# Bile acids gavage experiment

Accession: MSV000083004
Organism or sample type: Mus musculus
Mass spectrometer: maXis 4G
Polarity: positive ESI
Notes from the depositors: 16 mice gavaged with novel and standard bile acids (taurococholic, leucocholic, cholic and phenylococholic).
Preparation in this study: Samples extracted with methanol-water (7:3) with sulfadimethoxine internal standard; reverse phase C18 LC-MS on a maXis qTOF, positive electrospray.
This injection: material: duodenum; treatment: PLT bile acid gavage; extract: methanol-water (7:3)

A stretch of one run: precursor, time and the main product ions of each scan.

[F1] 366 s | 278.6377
[184.074:100  216.978:42  104.111:26  125.003:23  190.963:20  131.005:19  228.976:16  198.969:14  240.099:13  112.997:12  149.013:10  172.952:10  136.933:8  167.025:7]

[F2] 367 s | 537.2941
[481.229:100  104.111:67  146.985:17  482.237:9  184.078:9  86.103:9  518.316:5  476.243:4  240.104:4  335.249:4  524.296:4  260.060:3  311.257:3  500.266:3]

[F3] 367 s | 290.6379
[184.074:100  104.112:44  216.977:35  228.976:19  190.963:19  162.948:14  112.994:12  181.037:9  244.023:9  136.935:8  258.042:8  117.075:8  240.098:8  201.047:8]

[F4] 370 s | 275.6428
[184.074:100  256.005:48  125.004:45  104.112:32  214.939:30  190.964:28  274.013:25  149.013:21  198.970:17  234.949:17  228.978:16  232.954:15  272.997:14  270.972:14]

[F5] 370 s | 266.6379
[184.075:100  104.112:53  216.981:34  190.965:29  228.979:28  125.003:24  198.968:21  86.104:15  149.016:15  167.025:12  131.007:10  180.961:9  112.996:9  244.028:8]

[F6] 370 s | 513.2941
[457.231:100  104.111:47  146.984:9  311.256:8  458.235:7  476.315:7  184.076:3  105.114:3  447.181:2  86.102:2  477.317:2  476.260:2  240.106:2  413.207:2]

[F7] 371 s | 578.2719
[104.111:100  216.981:19  476.247:19  311.194:15  447.185:14  477.249:12  578.271:11  473.196:10  86.101:10  254.998:10  329.194:9  273.006:8  184.077:8  532.272:8]

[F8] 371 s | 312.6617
[184.076:100  104.113:43  228.978:32  216.983:26  240.102:24  131.005:23  112.996:20  190.965:16  149.012:12  198.968:12  169.050:12  86.100:11  296.060:11  246.993:10]

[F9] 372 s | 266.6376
[184.074:100  104.111:42  216.979:35  190.963:24  228.980:23  125.004:15  112.995:13  86.101:12  149.014:11  136.934:10  131.004:9  198.965:9  192.957:8  180.962:7]

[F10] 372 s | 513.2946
[457.232:100  104.112:50  458.234:9  146.983:9  311.255:8  476.308:5  105.117:3  513.294:2  312.259:2  476.263:2  86.101:2  184.078:1  413.207:1  337.246:1]

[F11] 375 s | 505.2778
[337.272:100  473.195:95  104.111:58  494.319:55  184.075:49  338.276:31  471.167:18  474.198:17  349.953:13  476.303:13  335.254:13  495.333:12  337.203:12  120.971:9]

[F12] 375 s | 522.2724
[184.073:100  337.271:52  185.991:29  167.981:23  124.940:20  185.078:19  473.193:17  204.005:17  148.008:15  338.277:15  142.952:14  461.198:14  479.208:14  486.260:13]

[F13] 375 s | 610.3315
[337.272:100  473.196:20  158.081:16  338.271:14  184.073:12  556.300:12  122.062:10  109.104:9  220.034:9  176.088:8  294.076:8  110.063:8  474.205:8  140.070:7]

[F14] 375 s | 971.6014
[494.322:100  337.271:36  495.326:29  184.072:12  500.278:12  338.278:10  104.111:8  478.292:6  496.328:6  516.308:3  476.302:3  501.263:2  461.196:2  495.223:2]

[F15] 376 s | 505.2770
[361.273:100  362.277:49  203.179:21  129.058:10  363.280:9  445.234:8  269.225:6  104.111:6  119.088:6  121.105:6  330.279:6  216.064:5  175.151:5  109.108:5]

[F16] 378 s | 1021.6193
[520.337:100  184.075:56  521.341:28  542.318:19  543.323:6  522.344:4  185.078:3  544.335:3  483.244:2  504.307:2  502.322:1  494.320:1  104.109:1  524.274:1]

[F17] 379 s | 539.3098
[483.247:100  146.984:55  337.272:44  184.075:24  240.100:13  104.111:9  484.251:7  359.257:6  338.277:6  539.313:5  473.199:3  86.102:3  164.995:3  520.341:2]

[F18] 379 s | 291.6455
[184.075:100  125.003:44  216.979:39  240.100:37  104.112:29  190.964:19  181.030:16  198.970:14  180.957:13  172.952:10  86.099:10  154.942:9  228.979:7  162.950:7]

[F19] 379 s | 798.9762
[184.074:100  544.337:54  542.316:40  566.323:30  568.338:28  520.340:27  104.111:25  543.333:16  545.345:12  185.072:11  521.334:9  567.320:8  478.281:7  569.327:6]

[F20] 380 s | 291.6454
[184.076:100  125.003:53  216.978:44  104.112:30  240.097:23  228.981:19  185.073:18  213.004:17  198.970:16  241.105:11  181.027:11  98.986:11  190.967:11  192.959:10]

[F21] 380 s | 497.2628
[457.229:100  473.195:59  337.272:17  439.219:14  474.198:13  184.074:12  455.184:5  458.231:5  104.111:5  164.010:3  195.004:3  494.319:3  338.278:3  337.200:3]

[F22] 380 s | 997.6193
[520.337:100  184.074:58  521.341:31  478.292:12  500.271:10  522.257:7  522.342:5  337.273:4  524.275:3  479.293:2  544.336:2  460.275:2  993.526:2  502.327:2]

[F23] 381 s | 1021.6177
[544.337:100  184.074:83  542.320:62  545.340:31  520.338:22  543.325:21  483.245:10  500.269:8  521.339:8  185.076:7  546.339:7  568.334:7  478.291:6  522.260:4]

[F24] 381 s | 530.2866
[184.074:100  473.202:45  386.283:17  474.205:14  497.204:14  104.112:9  185.078:8  146.990:6  385.285:6  520.322:5  479.185:5  337.210:4  483.229:4  240.102:4]

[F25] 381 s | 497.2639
[457.230:100  473.197:31  184.075:21  439.218:13  337.274:13  474.197:8  104.110:6  458.236:5  455.195:4  494.317:4  164.006:4  377.271:4  195.005:3  120.973:3]

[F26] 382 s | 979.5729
[502.290:100  478.291:76  361.271:40  500.273:30  337.272:29  503.294:25  479.294:21  484.281:18  460.279:15  362.273:9  501.279:8  338.274:8  504.294:7  542.318:6]

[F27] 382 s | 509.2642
[184.074:100  479.186:16  497.200:15  185.074:12  338.276:10  473.200:9  498.194:7  337.280:6  478.282:5  213.002:5  455.185:4  121.103:4  384.170:4  104.103:4]

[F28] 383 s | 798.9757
[542.321:100  104.111:82  520.339:49  798.982:46  543.323:19  539.312:14  521.342:12  483.248:11  539.814:8  544.334:7  184.075:5  502.327:5  540.318:3  566.323:3]

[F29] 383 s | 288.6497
[184.076:100  256.003:76  214.940:48  240.100:33  104.110:26  125.003:24  237.990:21  274.013:20  181.030:16  131.003:14  224.001:14  275.015:13  228.981:11  95.092:11]

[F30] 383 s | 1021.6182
[520.338:100  521.341:26  542.321:19  544.337:11  184.075:6  543.326:6  522.341:5  545.343:5  104.112:4  502.330:2  483.248:1]

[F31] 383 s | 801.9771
[542.319:100  520.338:52  104.111:37  543.325:26  544.333:17  521.339:13  566.319:12  483.248:8  799.484:8  798.977:8  545.337:5  184.073:5  567.327:4  539.817:4]

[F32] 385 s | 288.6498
[184.076:100  104.110:33  256.002:30  214.942:24  240.101:22  216.979:17  228.983:15  125.003:15  237.990:13  190.966:13  131.002:12  188.922:11  198.971:11  274.012:11]

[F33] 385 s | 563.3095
[507.247:100  104.111:83  184.075:19  473.195:10  508.251:10  240.100:5  146.984:5  563.314:5  86.099:4  503.182:4  520.336:4  550.331:4  105.110:4  502.331:4]

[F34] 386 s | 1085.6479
[542.321:100  566.320:73  520.338:50  104.112:39  543.324:36  568.335:32  1085.653:28  521.328:20  544.334:20  567.325:18  483.243:16  184.074:14  545.339:12  590.318:10]

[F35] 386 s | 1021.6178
[542.318:100  520.338:96  544.338:64  568.339:37  104.111:34  543.321:31  521.343:29  184.074:22  566.318:18  567.318:18  569.343:18  545.337:15  483.243:10  502.333:7]

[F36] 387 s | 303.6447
[184.075:100  104.110:39  190.965:27  228.979:25  240.096:19  216.975:17  166.062:14  132.006:13  91.060:12  112.994:12  258.041:11  227.061:11  163.017:11  125.005:10]

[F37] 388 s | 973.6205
[496.338:100  184.074:87  520.336:60  518.322:31  497.341:23  104.111:18  542.319:18  521.348:18  519.323:14  185.077:10  566.318:7  498.326:6  522.345:5  496.270:5]

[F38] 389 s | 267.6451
[184.075:100  216.978:43  125.003:42  240.101:32  181.027:21  172.953:20  104.110:19  198.971:18  136.931:18  217.986:15  190.964:14  228.977:11  180.957:10  86.101:10]

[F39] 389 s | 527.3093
[104.111:100  184.074:69  240.100:48  313.272:36  337.272:25  385.270:22  483.242:21  471.243:16  527.310:16  146.985:14  473.191:13  518.316:11  459.241:10  387.285:9]

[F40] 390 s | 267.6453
[184.076:100  125.003:37  216.980:33  104.111:28  190.964:28  240.101:19  136.936:17  172.954:13  198.961:12  86.101:12  149.013:9  181.031:9  162.950:9  228.980:7]

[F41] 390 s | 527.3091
[104.111:100  184.074:99  337.274:70  387.287:42  385.271:40  240.100:39  313.278:27  469.270:25  338.278:18  459.244:18  356.285:15  483.247:15  496.338:15  473.194:14]

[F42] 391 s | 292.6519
[190.961:100  228.979:55  184.074:48  172.952:22  246.990:21  210.967:20  192.955:20  136.934:19  154.943:19  104.110:19  216.984:17  240.102:15  86.101:15  181.025:14]

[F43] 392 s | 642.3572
[339.286:100  188.092:40  152.072:29  558.314:24  184.074:23  340.287:19  206.101:13  313.264:12  540.303:11  313.286:10  588.324:8  559.315:8  337.276:8  542.258:6]

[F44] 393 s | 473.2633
[433.229:100  313.272:25  415.219:15  449.196:10  467.205:9  434.232:5  195.003:4  308.944:4  353.261:3  364.967:3  314.275:3  146.001:2  450.198:2  164.008:2]

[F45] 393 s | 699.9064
[454.290:100  313.272:87  455.294:27  436.276:21  314.274:15  476.271:11  393.237:8  216.063:8  437.277:7  184.074:7  282.277:5  433.228:5  456.304:4  198.059:3]

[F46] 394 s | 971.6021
[518.319:100  496.338:39  519.321:25  104.111:16  520.331:11  497.339:11  459.246:8  184.073:6  521.335:2  478.336:1  498.341:1]

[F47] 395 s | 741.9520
[496.337:100  104.111:31  497.340:18  518.320:17  184.075:15  498.342:6  478.327:3  105.116:3  519.325:2  459.247:2  515.302:2  518.264:1  515.805:1  555.174:1]

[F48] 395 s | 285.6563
[184.074:100  104.110:53  216.978:40  190.968:28  228.976:23  125.004:20  112.994:20  131.005:19  149.014:17  163.017:16  198.966:12  258.045:11  240.099:10  86.103:9]

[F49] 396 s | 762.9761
[762.979:100  104.112:97  518.320:87  515.312:36  519.324:20  515.816:19  496.339:15  459.247:9  105.115:6  478.328:5  497.342:5  516.322:5  510.354:3  184.074:2]

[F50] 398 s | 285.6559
[184.074:100  104.111:47  216.977:46  190.965:25  228.979:25  198.967:18  149.012:17  125.004:11  86.102:11  112.993:10  167.025:10  136.933:10  172.956:10  131.004:9]

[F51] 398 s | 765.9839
[518.320:100  104.111:50  496.338:33  519.324:26  184.076:12  459.246:12  497.343:9  763.482:9  762.980:8  515.316:6  522.354:5  520.324:5  544.336:5  763.983:4]

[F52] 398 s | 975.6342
[496.337:100  184.073:25  518.323:22  497.342:22  522.351:15  104.111:10  519.327:9  520.336:6  523.352:6  498.355:4  499.351:3  459.256:2  478.333:2  524.352:2]

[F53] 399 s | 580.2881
[104.112:100  437.190:44  478.252:41  184.075:34  216.978:34  580.296:24  534.282:24  198.966:17  86.100:17  240.099:17  254.994:17  479.269:15  105.117:14  331.220:12]

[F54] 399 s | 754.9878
[496.337:100  518.319:86  104.112:37  519.324:33  497.337:30  184.073:29  459.243:13  522.352:10  520.324:6  498.350:4  460.248:3  105.110:3  478.326:3  523.363:3]

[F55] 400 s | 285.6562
[184.075:100  104.113:35  190.963:26  149.015:24  216.981:22  228.979:19  131.005:16  172.957:15  167.026:13  112.997:12  246.985:12  125.004:11  198.966:11  210.969:10]

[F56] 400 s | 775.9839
[518.316:100  496.338:56  104.111:54  184.075:47  519.328:24  544.333:23  497.338:17  459.249:16  522.353:11  542.322:8  460.250:8  546.364:7  519.279:6  523.346:6]

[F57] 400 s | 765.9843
[518.321:100  496.339:56  104.111:44  519.322:29  184.074:25  522.354:18  497.339:13  478.322:6  520.325:6  459.247:5  544.335:4  498.342:4  523.364:3  106.116:3]

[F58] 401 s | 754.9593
[496.339:100  518.323:33  184.076:27  480.304:23  497.343:20  104.112:19  339.288:10  519.323:9  462.298:6  502.289:5  498.346:5  478.330:4  340.289:4  516.321:3]

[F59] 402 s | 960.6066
[480.306:100  339.288:39  481.310:25  462.296:22  340.292:10  482.314:7  463.299:6  419.251:4  216.062:3  308.294:2  341.296:1]

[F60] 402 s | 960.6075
[480.306:100  339.288:39  481.310:27  462.295:19  340.292:8  463.299:7  522.353:7  482.312:6  419.254:4  216.065:3  308.295:3  523.357:2  496.331:2  502.287:2]

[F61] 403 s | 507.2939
[475.211:100  184.074:88  104.112:66  337.271:62  496.338:43  339.285:28  476.212:26  478.325:16  457.196:14  461.250:14  497.340:14  493.220:13  338.273:10  195.002:10]

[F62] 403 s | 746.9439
[496.339:100  184.073:37  497.343:31  522.352:25  104.111:24  518.317:15  523.359:13  544.336:8  480.310:8  524.272:7  105.114:7  478.326:6  482.356:6  339.280:6]

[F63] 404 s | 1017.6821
[522.351:100  496.335:92  523.356:28  497.339:25  1017.683:25  104.111:19  184.073:14  544.331:10  518.317:6  524.361:6  498.344:5  504.346:4  545.345:3  519.325:3]

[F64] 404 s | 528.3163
[104.111:100  184.075:31  525.358:13  186.079:13  478.326:10  339.286:10  185.075:10  105.116:9  504.342:9  485.256:9  240.099:8  522.351:7  313.268:6  459.240:5]

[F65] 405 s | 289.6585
[184.074:100  240.095:32  255.998:30  214.940:29  104.111:26  86.102:23  112.994:23  216.976:22  125.002:18  228.980:17  272.985:15  190.959:14  274.013:14  131.006:13]

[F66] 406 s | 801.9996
[544.333:100  104.111:91  545.338:26  522.354:22  485.260:9  523.356:9  105.115:8  184.073:6  542.326:4  546.332:4  802.007:3  502.328:3  496.332:3  486.271:3]

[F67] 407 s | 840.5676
[544.331:100  545.336:29  485.257:28  104.110:24  486.262:7  546.337:6  542.318:3  487.263:2  86.101:2  184.073:1  105.114:1  522.343:1  518.312:1]

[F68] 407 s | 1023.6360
[544.331:100  522.350:37  104.111:27  545.334:20  518.312:13  496.331:10  184.075:9  523.356:9  485.259:7  497.335:7  546.341:5  519.318:4  524.362:3  502.316:2]

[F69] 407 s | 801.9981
[104.111:100  544.331:77  522.343:43  502.317:40  507.265:30  503.279:29  502.282:29  545.340:27  105.115:16  485.251:16  504.305:15  502.224:11  546.341:10  518.309:10]

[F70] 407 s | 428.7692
[184.074:100  240.098:99  104.110:57  339.219:55  335.184:40  357.233:39  353.192:31  131.006:24  273.003:21  296.057:21  321.210:19  314.061:18  137.131:18  260.198:16]

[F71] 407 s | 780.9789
[522.351:100  544.332:54  184.076:47  104.110:41  518.312:34  523.349:29  496.338:16  545.327:14  481.299:12  519.312:12  480.296:9  520.323:8  482.247:8  482.304:7]

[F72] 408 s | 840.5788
[544.336:100  545.338:28  485.264:28  104.111:22  486.269:7  546.341:5  542.317:4  146.985:2  473.206:2  544.199:1  543.317:1  483.242:1  105.115:1  86.103:1]

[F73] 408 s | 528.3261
[104.112:100  184.077:35  105.114:17  195.000:15  389.301:14  475.209:14  478.330:13  504.339:11  337.270:11  198.974:10  185.079:10  338.277:9  485.261:9  339.290:8]

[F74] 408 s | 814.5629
[518.320:100  104.111:44  459.249:36  519.321:28  184.074:12  460.247:8  520.332:7  519.263:5  475.219:5  544.331:4  461.257:4  95.090:3  485.264:3  522.344:2]

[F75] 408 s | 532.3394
[184.073:100  104.111:77  195.003:49  146.984:28  327.289:26  459.240:26  473.267:22  337.271:20  109.106:19  437.201:16  473.202:16  313.267:16  176.993:14  190.956:12]

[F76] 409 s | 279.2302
[190.964:100  104.111:40  184.075:39  172.953:39  216.980:37  154.943:30  136.934:29  125.003:25  118.924:23  198.969:15  131.000:11  208.973:11  112.996:9  149.016:9]

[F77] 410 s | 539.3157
[104.111:100  184.074:87  475.208:52  539.313:44  504.346:30  339.218:26  483.246:24  216.980:23  146.985:18  505.336:17  337.280:13  485.260:13  339.286:13  240.100:12]

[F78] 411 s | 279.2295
[190.964:100  184.075:74  125.006:41  216.979:39  104.114:37  172.953:27  86.100:26  136.934:25  118.925:21  198.969:19  154.946:18  112.997:14  98.988:14  162.948:13]

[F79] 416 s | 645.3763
[341.304:100  188.092:53  342.306:22  560.334:20  152.072:18  206.101:13  542.327:9  122.064:9  220.038:9  561.334:8  140.075:7  294.072:7  134.062:6  106.071:5]

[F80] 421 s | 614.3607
[341.304:100  158.085:31  342.306:29  176.093:24  122.063:23  220.037:14  294.076:14  339.286:11  201.165:9  343.309:8  246.980:7  286.999:7  560.332:7  140.072:7]

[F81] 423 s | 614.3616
[341.302:100  158.083:58  176.092:40  342.308:32  140.074:23  294.073:18  122.064:17  560.334:12  220.034:12  542.314:8  110.062:7  276.062:7  159.084:5  313.264:4]

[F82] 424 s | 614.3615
[341.303:100  158.083:53  176.093:36  140.073:28  122.064:21  342.306:19  220.036:17  294.072:12  560.335:9  542.321:8  276.066:6  98.066:4  561.336:4  159.086:4]

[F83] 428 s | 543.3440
[487.275:100  146.984:81  341.304:39  485.261:15  104.113:15  184.074:14  488.288:6  486.275:6  342.316:6  240.097:6  473.197:6  495.229:5  164.990:4  489.489:3]

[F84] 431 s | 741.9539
[482.323:100  341.304:59  483.324:27  464.313:18  342.304:14  504.306:12  421.275:10  310.307:7  484.330:5  216.063:4  643.278:4  184.075:4  465.315:4  343.308:3]

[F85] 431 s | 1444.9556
[963.639:100  482.324:61  964.648:47  483.324:18  965.639:17  1444.969:5  963.526:4  484.342:3  504.311:3  966.643:3  341.305:2  524.348:2  496.346:2  966.548:2]

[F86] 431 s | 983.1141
[504.304:100  482.322:41  505.306:17  483.329:10  341.305:5  464.315:5  506.309:4  484.321:3  497.349:2  342.303:2  465.310:1]

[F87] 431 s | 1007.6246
[524.368:100  482.322:81  341.303:27  525.371:23  483.325:21  184.074:15  464.313:14  526.291:11  342.306:6  104.112:6  526.377:6  504.303:4  484.330:4  465.316:4]

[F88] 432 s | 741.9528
[482.323:100  341.302:55  504.309:22  464.314:20  483.333:16  216.067:13  484.331:13  582.253:9  342.306:8  184.079:7  482.269:7  465.315:7  183.110:7  310.281:6]

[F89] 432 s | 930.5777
[482.323:100  341.305:58  464.309:29  483.332:21  546.355:20  342.312:14  524.379:12  104.115:12  184.079:11  526.292:10  504.296:8  465.319:7  484.334:7  487.283:6]

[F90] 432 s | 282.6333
[184.074:100  190.963:96  228.980:54  172.953:44  216.979:38  104.112:26  192.959:21  136.934:19  246.987:15  210.968:15  198.968:14  154.944:14  149.015:13  131.005:11]

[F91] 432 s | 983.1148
[504.309:100  546.352:55  524.368:30  505.312:21  547.342:12  482.324:11  497.340:9  525.371:9  496.349:8  272.178:7  131.065:6  159.145:6  564.160:5]
